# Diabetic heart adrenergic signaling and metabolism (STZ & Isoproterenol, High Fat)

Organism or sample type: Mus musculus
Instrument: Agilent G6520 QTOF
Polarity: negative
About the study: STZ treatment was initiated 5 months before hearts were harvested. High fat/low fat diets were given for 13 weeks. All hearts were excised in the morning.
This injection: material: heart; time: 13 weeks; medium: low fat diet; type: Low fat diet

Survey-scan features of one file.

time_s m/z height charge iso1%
857 443.123 1.2e3 1 28
857 156.910 1.0e3 - -
857 489.260 9.6e2 - -
857 278.844 8.7e2 - -
858 488.267 8.5e2 - -
859 60.992 1.5e3 - -
859 238.857 1.0e3 - -
860 154.912 3.1e3 - -
860 160.057 2.0e3 - -
860 136.933 1.1e3 - -
860 198.948 8.8e2 - -
861 489.272 8.9e2 - -
861 260.875 8.2e2 - -
861 1159.971 7.7e2 - -
862 441.123 2.3e3 - -
863 958.221 8.3e2 - -
864 294.815 1.3e3 - -
864 503.263 8.1e2 - -
865 525.051 2.3e3 1 23
865 709.925 1.1e3 - -
865 419.054 1.0e3 - -
865 222.882 8.8e2 - -
865 509.073 8.4e2 - -
866 523.067 1.8e3 - -
867 487.090 4.0e3 1 20
867 278.840 1.1e3 - -
867 292.822 9.9e2 - -
867 662.088 9.0e2 - -
867 562.026 8.2e2 - -
868 577.998 1.5e3 - -
868 110.896 1.4e3 - -
868 247.037 1.4e3 - -
868 248.969 9.8e2 - -
869 274.046 1.1e3 - -
871 280.230 1.2e3 - -
871 345.082 8.9e2 - -
872 116.958 1.8e3 - -
872 276.848 1.5e3 - -
873 238.861 9.1e2 - -
874 515.271 7.9e2 - -
